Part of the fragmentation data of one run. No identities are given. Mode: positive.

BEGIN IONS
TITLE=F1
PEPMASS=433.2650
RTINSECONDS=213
107.0495 330
121.0641 164
129.0677 111
131.0491 284
133.0657 175
145.0630 87
147.0815 84
173.0960 78
174.1032 84
187.1130 248
189.1270 118
203.0683 93
213.1284 116
233.0749 100
305.1510 89
307.1700 999
308.1695 305
349.1786 230
350.1819 121
361.1813 335
362.1807 86
379.1922 77
END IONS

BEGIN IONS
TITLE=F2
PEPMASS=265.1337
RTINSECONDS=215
102.0440 83
105.0678 72
115.0543 351
117.0696 104
128.0621 142
130.0454 83
145.0654 100
147.0451 121
147.0794 70
155.0599 151
157.0271 113
173.0595 812
174.0646 138
190.0613 512
203.0718 145
205.0860 999
206.0905 208
217.0857 580
218.0904 70
235.0992 142
236.0995 79
247.0985 85
END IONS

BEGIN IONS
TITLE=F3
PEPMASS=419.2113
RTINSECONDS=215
115.0513 109
117.0709 110
145.0644 243
156.0566 178
167.0694 139
173.0607 216
190.0619 248
202.0617 98
205.0863 999
206.0880 141
217.0863 491
223.0937 93
235.0973 432
236.1014 172
247.0927 85
265.1077 251
266.1114 103
330.1108 169
331.1165 147
351.1247 92
383.1465 277
401.1617 277
END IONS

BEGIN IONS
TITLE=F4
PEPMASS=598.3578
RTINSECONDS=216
117.0670 132
124.9998 418
125.0926 118
130.0983 118
131.0502 123
135.0819 118
175.0805 118
184.0722 999
209.0770 191
226.0832 123
323.1426 118
359.1464 145
365.1406 163
387.2527 118
401.2227 118
409.6616 123
411.9262 118
501.1343 118
525.3288 127
541.6998 145
595.3126 168
596.3530 168
END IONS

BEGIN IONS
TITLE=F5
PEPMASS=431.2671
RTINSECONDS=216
191.1435 648
192.0958 756
193.1250 621
200.1279 864
215.0206 621
227.1246 648
241.0551 648
245.1407 891
247.0838 702
250.1151 621
267.1647 783
281.1011 702
283.1883 648
287.1568 621
293.2089 729
302.1479 621
346.0989 621
357.1300 648
375.2168 999
395.2308 648
422.4600 675
429.7570 648
END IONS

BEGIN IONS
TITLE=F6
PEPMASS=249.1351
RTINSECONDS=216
105.0695 926
107.0466 777
107.0885 703
121.1089 926
129.0730 999
165.9864 703
217.1013 740
220.0849 703
END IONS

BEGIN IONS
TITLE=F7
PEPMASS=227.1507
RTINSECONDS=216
95.0849 206
99.0450 95
105.0330 154
107.0843 105
109.1018 102
115.0516 124
117.0710 138
121.0639 144
121.1030 134
135.1150 219
145.1008 229
149.0592 305
163.1109 999
164.1133 138
181.1235 386
190.0922 85
191.1435 85
195.1028 88
209.1158 491
209.1488 154
210.1227 167
225.1142 118
END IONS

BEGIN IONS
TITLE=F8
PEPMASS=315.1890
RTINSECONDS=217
105.0334 536
105.0686 119
107.0492 907
108.0535 181
121.0655 65
130.0733 60
133.0650 566
134.0658 135
149.0597 999
150.0630 200
177.0891 60
189.0739 65
191.1066 108
194.0821 65
206.0750 65
224.0609 70
253.1454 73
277.1715 106
292.0287 62
297.1404 130
297.1696 81
298.1507 119
END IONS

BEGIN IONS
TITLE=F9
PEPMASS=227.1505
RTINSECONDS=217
95.0849 79
99.0445 101
105.0359 158
107.0855 156
109.0954 85
111.0434 96
119.0896 70
121.1023 96
123.0800 92
125.0627 79
135.0795 79
135.1168 475
136.1188 167
145.1009 162
149.0589 230
155.0904 77
163.1116 999
164.1161 186
173.0973 81
181.1226 502
209.1182 546
210.1194 85
END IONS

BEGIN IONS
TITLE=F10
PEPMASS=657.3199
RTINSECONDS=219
107.0511 97
133.0677 54
145.0620 103
149.0594 110
153.0558 90
173.0616 56
177.0897 49
181.0494 999
182.0520 114
199.0599 60
248.1288 39
283.0790 69
297.1488 47
307.0866 54
340.1622 49
343.1032 340
344.1060 170
363.1568 42
371.1480 58
415.1322 39
471.4474 43
572.7042 40
END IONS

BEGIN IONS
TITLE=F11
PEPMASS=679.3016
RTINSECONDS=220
109.0680 53
123.0773 45
167.0846 49
217.0809 40
234.9972 45
260.1370 49
292.0934 40
337.1056 448
337.1633 54
338.1075 115
339.1077 56
341.1898 64
344.1074 41
344.2115 43
365.1352 999
365.1903 78
366.1386 126
367.1427 54
367.2115 40
387.7225 49
397.2028 41
428.2169 43
END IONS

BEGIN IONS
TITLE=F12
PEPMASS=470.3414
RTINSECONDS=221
99.0446 133
107.0844 61
133.0874 95
163.0559 93
197.1211 63
215.1271 999
216.1308 137
217.0720 63
259.1517 102
261.1075 107
303.1795 140
347.2037 88
355.1452 68
411.1277 63
435.2588 659
436.2637 284
437.2681 65
443.8176 63
453.2680 545
454.2730 151
467.2648 107
468.2694 121
END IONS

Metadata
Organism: Homo sapiens
Mass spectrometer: maXis
Preparation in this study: Skin swab extracts analysed by LC-MS/MS on a Bruker maXis qTOF; reference samples (standards, microbial cultures) run in the same way.
Material: skin swab
Dataset: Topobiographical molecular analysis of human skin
